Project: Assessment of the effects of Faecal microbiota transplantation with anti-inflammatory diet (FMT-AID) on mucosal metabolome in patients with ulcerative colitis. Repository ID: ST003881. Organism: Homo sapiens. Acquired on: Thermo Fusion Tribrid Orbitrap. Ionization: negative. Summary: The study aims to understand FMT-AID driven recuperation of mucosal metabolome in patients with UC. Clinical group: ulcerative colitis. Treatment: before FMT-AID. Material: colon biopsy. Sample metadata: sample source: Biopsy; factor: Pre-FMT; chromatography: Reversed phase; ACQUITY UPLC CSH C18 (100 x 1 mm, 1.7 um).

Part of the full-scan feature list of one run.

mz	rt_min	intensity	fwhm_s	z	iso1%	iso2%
440.1335	6.59	2.4e4	16	-	-	-
316.5321	6.59	2.1e4	171	-	-	-
277.8771	6.59	1.8e4	149	-	-	-
443.8662	6.59	1.4e4	106	-	-	-
89.0258	6.59	1.2e4	49	-	-	-
314.0240	6.59	1.2e4	16	-	-	-
173.9262	6.62	2.0e5	191	-	-	-
219.8455	6.62	5.2e4	90	-	-	-
254.9172	6.62	1.9e4	114	-	-	-
444.1900	6.62	1.3e4	9	-	-	-
180.9731	6.65	1.2e5	229	-	-	-
388.0658	6.65	7.4e4	179	-	-	-
335.8915	6.65	5.7e4	182	-	-	-
191.9463	6.65	5.2e4	187	-	-	-
206.9728	6.65	2.4e4	192	-	-	-
131.9156	6.65	2.0e4	178	-	-	-
304.9143	6.65	1.5e4	126	-	-	-
142.9249	6.65	1.2e4	33	-	-	-
628.0714	6.68	8.9e4	147	-	-	-
171.9470	6.68	7.7e4	33	-	-	-
229.8744	6.68	7.4e4	185	-	-	-
769.8620	6.68	6.5e4	12	2	68	-
157.0118	6.68	6.5e4	271	-	-	-
358.0835	6.68	6.1e4	5	-	-	-
375.0736	6.68	2.9e4	7	-	-	-
431.2343	6.68	2.5e4	14	-	-	-
689.0756	6.68	2.1e4	116	-	-	-
652.0828	6.68	1.8e4	144	-	-	-
241.1197	6.68	1.7e4	7	-	-	-
94.9250	6.68	1.4e4	210	-	-	-
209.9191	6.68	1.2e4	52	-	-	-
283.9030	6.71	4.0e4	146	-	-	-
462.0678	6.71	3.9e4	203	-	-	-
261.1249	6.71	2.6e4	47	-	-	-
478.0682	6.71	2.1e4	128	-	-	-
300.1935	6.71	1.7e4	14	-	-	-
143.9353	6.71	1.6e4	201	-	-	-
175.0612	6.71	1.5e4	19	-	-	-
304.5265	6.71	1.4e4	78	-	-	-
439.0692	6.71	1.2e4	78	-	-	-
627.1234	6.71	1.2e4	28	-	-	-
438.0041	6.74	8.5e4	7	-	-	-
421.0139	6.74	7.1e4	7	-	-	-
661.7839	6.74	5.8e4	9	2	65	-
216.8539	6.74	2.2e4	245	-	-	-
137.8990	6.74	1.3e4	19	-	-	-
145.9417	6.74	1.3e4	81	-	-	-
251.0678	6.74	1.1e4	12	-	-	-
829.8833	6.76	4.6e4	7	2	100	-
174.8872	6.76	2.7e4	184	-	-	-
213.8800	6.76	2.5e4	36	-	-	-
375.8786	6.76	2.3e4	126	-	-	-
256.9554	6.76	2.3e4	187	-	-	-
472.2423	6.76	2.1e4	10	-	-	-
197.9632	6.76	1.5e4	252	-	-	-
387.2258	6.76	1.5e4	10	-	-	-
254.9267	6.76	1.3e4	85	-	-	-
312.1572	6.79	7.5e4	12	-	-	-
406.0320	6.79	7.0e4	7	-	-	-
389.0417	6.79	6.8e4	7	-	-	-
101.9413	6.79	5.2e4	90	-	-	-
146.9233	6.79	4.7e4	31	-	-	-
145.9236	6.79	4.2e4	194	-	-	-
384.9361	6.79	2.5e4	116	-	-	-
174.0020	6.79	2.5e4	107	-	-	-
458.0786	6.79	2.2e4	113	-	-	-
130.9365	6.79	2.0e4	185	-	-	-
131.0713	6.82	5.5e4	9	-	-	-
194.9059	6.82	4.8e4	198	-	-	-
177.9032	6.82	3.6e4	29	-	-	-
379.0129	6.82	3.0e4	7	-	-	-
339.1667	6.82	1.7e4	7	-	-	-
240.9031	6.82	1.6e4	184	-	-	-
339.8785	6.82	1.4e4	45	-	-	-
683.4480	6.85	3.5e4	10	-	-	-
369.2151	6.85	2.2e4	9	-	-	-
289.8860	6.85	2.1e4	165	-	-	-
237.9079	6.85	1.6e4	161	-	-	-
326.2092	6.85	1.4e4	14	-	-	-
265.9511	6.85	1.1e4	7	-	-	-
376.1521	6.88	6.0e4	7	-	-	-
175.9594	6.88	3.1e4	185	-	-	-
201.1133	6.88	1.1e4	21	-	-	-
159.0663	6.91	2.3e5	9	-	-	-
177.9570	6.91	5.6e4	212	-	-	-
604.2311	6.91	3.1e4	16	1	26	-
233.1033	6.91	1.8e4	10	-	-	-
416.1208	6.91	1.8e4	16	-	-	-
174.9515	6.91	1.5e4	206	-	-	-
531.2798	6.91	1.4e4	9	-	-	-
153.0193	6.91	1.1e4	36	-	-	-
149.0244	6.94	6.6e4	9	-	-	-
743.4079	6.94	5.8e4	9	1	28	-
402.1350	6.94	5.5e4	17	-	-	-
226.9661	6.94	5.3e4	224	-	-	-
160.9762	6.94	4.3e4	203	-	-	-
332.1258	6.94	3.4e4	9	-	-	-
256.0805	6.94	2.4e4	10	-	-	-
118.0410	6.94	1.8e4	7	-	-	-
381.2154	6.94	1.4e4	7	-	-	-
241.0656	6.94	1.2e4	24	-	-	-
176.9603	6.94	1.1e4	107	-	-	-
606.0756	6.97	1.8e5	199	-	-	-
197.8081	6.97	7.7e4	5	-	-	-
219.9517	6.97	3.7e4	154	-	-	-
178.9490	6.97	2.1e4	210	-	-	-
342.1677	6.97	1.5e4	9	-	-	-
166.9985	6.99	4.1e4	156	-	-	-
344.1833	6.99	1.8e4	14	-	-	-
333.1133	7.02	1.0e5	7	-	-	-
325.5376	7.02	3.7e4	175	-	-	-
146.9613	7.02	3.6e4	241	-	-	-
401.2051	7.02	2.7e4	9	-	-	-
166.0510	7.02	1.9e4	62	-	-	-
413.2051	7.02	1.8e4	7	-	-	-
242.0673	7.02	1.8e4	33	-	-	-
194.0416	7.02	1.6e4	14	-	-	-
336.0434	7.02	1.3e4	88	-	-	-
324.5297	7.02	1.2e4	52	-	-	-
231.9318	7.05	1.5e5	297	-	-	-
684.3413	7.05	3.9e4	7	2	66	-
701.3647	7.05	3.1e4	16	1	46	-
502.1191	7.05	3.1e4	43	-	-	-
215.0926	7.05	1.4e4	92	-	-	-
661.8724	7.08	7.6e4	9	2	63	-
316.1883	7.08	6.6e4	10	-	-	-
510.2580	7.08	2.5e4	9	-	-	-
232.9320	7.08	1.9e4	281	-	-	-
784.4959	7.11	8.1e4	9	1	39	-
146.9233	7.11	4.5e4	14	-	-	-
257.0071	7.11	1.5e4	215	-	-	-
173.4683	7.11	1.4e4	31	-	-	-
597.1957	7.11	1.1e4	12	-	-	-
438.5674	7.14	3.4e4	135	-	-	-
614.3535	7.14	3.1e4	9	-	-	-
330.1677	7.14	3.0e4	7	-	-	-
259.1303	7.14	2.7e4	12	-	-	-
488.1719	7.14	2.6e4	12	-	-	-
327.0728	7.14	1.9e4	36	-	-	-
615.3485	7.17	1.6e5	9	1	28	-
154.0146	7.17	1.1e5	12	-	-	-
754.3611	7.17	5.4e4	7	-	-	-
725.3215	7.17	2.9e4	7	2	66	-
273.0920	7.17	2.2e4	9	-	-	-
180.0667	7.17	1.8e4	57	-	-	-
358.1992	7.17	1.2e4	7	-	-	-
371.1944	7.17	1.2e4	7	-	-	-
326.0395	7.17	1.1e4	12	-	-	-
210.0410	7.20	1.6e5	52	1	8	-
652.2966	7.20	7.7e4	10	1	28	-
146.9234	7.20	4.4e4	16	-	-	-
638.2965	7.20	1.6e4	9	-	-	-
194.0506	7.20	1.6e4	55	-	-	-
363.1207	7.23	3.6e4	9	-	-	-
164.0353	7.23	3.1e4	54	-	-	-
115.9222	7.23	3.1e4	12	-	-	-
91.0048	7.23	2.6e4	35	-	-	-
224.0203	7.23	1.4e4	38	-	-	-
814.4249	7.23	1.3e4	7	-	-	-
131.9515	7.23	1.3e4	196	-	-	-
142.9249	7.23	1.1e4	12	-	-	-
125.0244	7.23	1.1e4	61	-	-	-
394.1628	7.25	2.1e5	14	1	20	-
360.0628	7.25	1.7e5	7	-	-	-
333.0436	7.25	1.3e5	9	-	-	-
190.0511	7.25	7.7e4	9	-	-	-
335.0406	7.25	4.4e4	5	-	-	-
256.0766	7.25	1.8e4	16	-	-	-
586.2534	7.28	1.1e5	7	-	-	-
373.2101	7.28	6.7e4	10	-	-	-
309.1075	7.28	2.4e4	9	-	-	-
478.2683	7.28	2.0e4	9	-	-	-
240.0517	7.28	1.6e4	59	-	-	-
194.0406	7.28	1.6e4	28	-	-	-
462.1505	7.28	1.5e4	10	-	-	-
224.0567	7.31	1.2e5	55	-	-	-
148.0404	7.31	3.5e4	47	-	-	-
233.0070	7.31	2.3e4	14	-	-	-
609.2542	7.31	1.8e4	7	-	-	-
630.2651	7.31	1.5e4	14	-	-	-
410.0479	7.31	1.2e4	123	-	-	-
735.3814	7.34	1.3e5	9	2	92	-
528.2301	7.34	4.0e4	9	-	-	-
357.0898	7.34	3.7e4	106	-	-	-
504.2300	7.34	3.0e4	10	-	-	-
166.0226	7.34	3.0e4	68	-	-	-
517.1989	7.34	2.3e4	9	-	-	-
430.2318	7.34	1.8e4	7	-	-	-
406.1363	7.34	1.5e4	104	-	-	-
662.1592	7.34	1.1e4	40	-	-	-
731.8341	7.37	4.3e4	38	2	83	-
172.0405	7.37	3.8e4	17	-	-	-
257.1036	7.37	3.0e4	9	-	-	-
509.2265	7.37	2.4e4	7	-	-	-
653.3173	7.37	1.9e4	7	-	-	-
278.1152	7.40	5.9e4	7	-	-	-
696.3593	7.40	3.7e4	9	-	-	-
746.3400	7.40	2.6e4	10	-	-	-
204.0668	7.40	2.1e4	19	-	-	-
192.0303	7.40	1.8e4	59	-	-	-
213.9941	7.40	1.7e4	10	-	-	-
528.2689	7.43	4.0e4	7	-	-	-
199.0589	7.43	3.0e4	12	-	-	-
502.2533	7.43	3.0e4	5	-	-	-
294.9538	7.43	1.9e4	222	-	-	-
194.0407	7.43	1.8e4	35	-	-	-
124.0404	7.43	1.1e4	17	-	-	-
415.2208	7.43	1.1e4	10	-	-	-
262.0337	7.46	1.3e5	61	1	10	-
277.1562	7.46	2.4e4	9	-	-	-
330.0214	7.46	2.3e4	62	-	-	-
746.3989	7.46	1.6e4	14	-	-	-
865.4450	7.46	1.6e4	9	-	-	-
324.0044	7.46	1.2e4	54	-	-	-
568.7739	7.46	1.1e4	26	-	-	-
495.2108	7.48	2.1e5	10	1	21	-
293.1149	7.48	5.6e4	12	-	-	-
338.9690	7.48	3.4e4	57	-	-	-
252.0049	7.48	2.7e4	59	-	-	-
194.0512	7.48	1.8e4	36	-	-	-
194.0417	7.48	1.6e4	10	-	-	-
175.9687	7.48	1.3e4	139	-	-	-
276.0994	7.48	1.1e4	7	-	-	-
856.8791	7.51	8.0e4	5	2	80	-
276.9688	7.51	3.4e4	50	-	-	-
383.2308	7.51	1.9e4	14	-	-	-
114.9898	7.51	1.7e4	127	-	-	-
193.0382	7.51	1.6e4	47	-	-	-
241.0656	7.54	5.1e4	24	-	-	-
803.4002	7.54	2.5e4	10	-	-	-
448.1469	7.54	1.3e4	26	-	-	-
246.0986	7.54	1.2e4	17	-	-	-
744.3917	7.57	2.0e5	12	1	33	-
208.0616	7.57	5.5e4	7	-	-	-
203.0926	7.57	4.3e4	9	-	-	-
848.9212	7.57	3.5e4	7	-	-	-
985.5113	7.57	2.2e4	9	2	108	-
527.2159	7.57	1.9e4	7	-	-	-
545.2953	7.57	1.9e4	7	-	-	-
458.2629	7.57	1.1e4	9	-	-	-
186.1136	7.60	1.8e5	7	-	-	-
248.1044	7.60	8.5e4	7	-	-	-
230.1036	7.60	7.7e4	12	-	-	-
321.0953	7.60	5.2e4	12	-	-	-
340.2248	7.60	4.2e4	9	-	-	-
212.0929	7.60	3.5e4	10	-	-	-
514.3004	7.63	7.5e4	7	-	-	-
214.0487	7.63	6.1e4	50	-	-	-
172.0980	7.63	3.0e4	12	-	-	-
300.1934	7.63	2.2e4	12	-	-	-
558.2946	7.63	2.1e4	12	-	-	-
227.1291	7.63	1.8e4	16	-	-	-
314.2091	7.63	1.3e4	16	-	-	-
436.1734	7.66	8.3e4	16	1	23	-
329.1248	7.66	2.5e4	17	-	-	-
243.1354	7.66	1.2e4	10	-	-	-
174.0561	7.69	4.1e4	19	-	-	-
506.1901	7.69	2.4e4	17	-	-	-
279.0239	7.72	1.3e5	50	1	11	-
247.1189	7.72	6.8e4	7	-	-	-
192.0667	7.72	1.4e4	14	-	-	-
112.9878	7.72	1.4e4	47	-	-	-
166.0145	7.72	1.3e4	89	-	-	-
136.9645	7.72	1.2e4	139	-	-	-
230.9971	7.75	2.0e5	68	1	9	-
150.0560	7.75	1.3e5	54	1	10	-
209.0456	7.75	9.5e4	9	-	-	-
275.1042	7.75	3.9e4	14	-	-	-
293.9716	7.75	3.8e4	57	-	-	-
357.2150	7.75	2.5e4	21	-	-	-
397.2462	7.75	2.1e4	7	-	-	-
290.8542	7.75	1.2e4	19	-	-	-
314.1151	7.75	1.2e4	7	-	-	-
781.3486	7.77	1.8e5	7	2	73	-
165.0556	7.77	1.4e5	12	1	8	-
359.1255	7.77	7.9e4	7	-	-	-
348.1935	7.77	2.7e4	9	-	-	-
288.1279	7.77	2.3e4	7	-	-	-
145.0504	7.77	2.2e4	47	-	-	-
204.0667	7.80	1.1e5	10	-	-	-
671.3332	7.80	3.2e4	5	-	-	-
699.3697	7.80	2.4e4	7	-	-	-
358.1991	7.80	2.0e4	16	-	-	-
342.2404	7.80	1.5e4	15	-	-	-
450.0809	7.80	1.1e4	10	-	-	-
391.1994	7.83	3.2e4	10	-	-	-
660.2995	7.83	2.9e4	7	-	-	-
684.3200	7.83	2.3e4	9	-	-	-
372.2145	7.83	1.1e4	10	-	-	-
220.0303	7.86	8.5e4	12	-	-	-
363.9537	7.86	5.0e4	12	-	-	-
276.1279	7.86	3.9e4	10	-	-	-
301.9536	7.86	3.8e4	10	-	-	-
413.9361	7.86	3.7e4	10	-	-	-
317.9478	7.86	3.4e4	10	-	-	-
353.9248	7.86	3.0e4	9	-	-	-
491.9810	7.86	3.0e4	9	-	-	-
403.9074	7.86	3.0e4	9	-	-	-
318.9560	7.86	2.7e4	9	-	-	-
272.9508	7.86	2.2e4	10	-	-	-
209.0018	7.86	2.1e4	10	-	-	-
427.9519	7.86	1.8e4	10	-	-	-
349.9744	7.86	1.5e4	10	-	-	-
307.9192	7.86	1.3e4	10	-	-	-
120.0124	7.86	1.3e4	14	-	-	-
393.8785	7.86	1.3e4	7	-	-	-
735.3179	7.89	6.0e4	5	2	75	-
139.0764	7.89	4.2e4	8	-	-	-
718.3205	7.89	4.0e4	7	-	-	-
689.8087	7.89	3.0e4	7	-	-	-
206.0823	7.89	2.3e4	12	-	-	-
338.1727	7.89	2.0e4	8	-	-	-
615.7385	7.89	1.1e4	17	-	-	-
146.0247	7.89	1.1e4	7	-	-	-
144.0454	7.91	2.2e5	10	-	-	-
179.0349	7.91	1.2e5	14	-	-	-
195.0639	7.91	1.1e5	5	-	-	-
264.0881	7.91	3.6e4	16	-	-	-
387.2256	7.91	3.5e4	9	-	-	-
173.4680	7.91	1.5e4	40	-	-	-
246.0774	7.91	1.2e4	12	-	-	-
247.0825	7.95	6.4e4	14	-	-	-
157.0505	7.95	3.7e4	31	-	-	-
247.0226	7.95	1.2e4	9	-	-	-
138.0195	7.97	1.5e5	9	-	-	-
270.0962	7.97	9.6e4	11	-	-	-
157.0869	7.97	4.9e4	14	-	-	-
443.2883	7.97	4.1e4	7	-	-	-
207.0511	7.97	2.6e4	215	-	-	-
302.0341	7.97	2.6e4	9	-	-	-
441.2362	7.97	1.9e4	9	-	-	-
163.0400	7.97	1.9e4	78	-	-	-
260.0673	7.97	1.5e4	7	-	-	-
338.0839	7.97	1.5e4	7	-	-	-
314.0708	7.97	1.1e4	11	-	-	-
270.1173	8.00	5.4e4	7	-	-	-
287.0864	8.00	2.9e4	7	-	-	-
241.1083	8.00	2.8e4	9	-	-	-
340.1884	8.00	1.5e4	12	-	-	-
189.0768	8.03	3.7e4	16	-	-	-
222.9499	8.03	1.6e4	14	-	-	-
245.1032	8.03	1.2e4	21	-	-	-
135.0450	8.03	1.2e4	31	-	-	-
364.1256	8.06	4.2e4	214	-	-	-
322.1149	8.06	2.5e4	235	-	-	-
542.2839	8.06	1.8e4	7	-	-	-
454.2679	8.06	1.4e4	11	-	-	-
274.1121	8.09	1.3e5	7	-	-	-
502.2528	8.09	4.5e4	7	-	-	-
229.1082	8.09	2.7e4	19	-	-	-
187.9418	8.09	2.6e4	306	-	-	-
259.1190	8.09	1.5e4	19	-	-	-
168.0301	8.12	7.0e4	14	-	-	-
462.1923	8.12	4.7e4	12	-	-	-
275.1040	8.12	3.3e4	10	-	-	-
514.3255	8.15	2.7e4	16	-	-	-
244.1192	8.15	1.3e4	12	-	-	-
186.0560	8.15	1.1e4	7	-	-	-
151.0399	8.18	1.7e5	9	-	-	-
227.0926	8.18	7.5e4	9	-	-	-
197.0819	8.18	5.4e4	10	-	-	-
304.0806	8.18	3.0e4	14	-	-	-
124.8945	8.18	1.7e4	217	-	-	-
809.4436	8.18	1.6e4	7	-	-	-
180.0302	8.21	5.4e4	7	-	-	-
229.9161	8.21	3.1e4	106	-	-	-
175.0975	8.21	2.9e4	12	-	-	-
249.9578	8.21	2.5e4	7	-	-	-
182.0095	8.21	2.1e4	10	-	-	-
269.1035	8.21	2.0e4	12	-	-	-
196.0251	8.21	1.7e4	12	-	-	-
258.0985	8.21	1.7e4	12	-	-	-
424.1556	8.21	1.3e4	9	-	-	-
208.0615	8.24	1.3e5	50	-	-	-
127.0763	8.24	9.4e4	19	-	-	-
217.1082	8.24	7.3e4	9	-	-	-
685.3540	8.24	5.9e4	5	-	-	-
333.1115	8.27	1.0e5	10	1	15	-
392.1833	8.27	3.1e4	10	-	-	-
220.0979	8.27	3.0e4	9	-	-	-
237.0770	8.27	2.6e4	10	-	-	-
398.1066	8.29	2.5e5	7	1	12	-
371.0876	8.29	2.1e5	7	-	-	-
173.0818	8.29	1.8e5	10	-	-	-
381.1165	8.29	1.8e5	7	-	-	-
335.1108	8.29	1.5e5	7	-	-	-
181.0717	8.29	1.2e5	466	-	-	-
373.0845	8.29	8.2e4	7	-	-	-
297.1347	8.29	7.5e4	10	1	20	-
487.2418	8.29	4.7e4	9	-	-	-
161.0455	8.29	3.8e4	212	-	-	-
303.1388	8.29	3.3e4	7	-	-	-
239.0537	8.29	2.2e4	19	-	-	-
235.9953	8.29	2.0e4	10	-	-	-
270.9919	8.29	1.4e4	14	-	-	-
198.0408	8.29	1.2e4	16	-	-	-
828.4014	8.32	3.8e4	10	1	42	-
279.0390	8.32	3.5e4	59	-	-	-
361.1508	8.32	2.0e4	7	-	-	-
193.0353	8.32	1.6e4	317	-	-	-
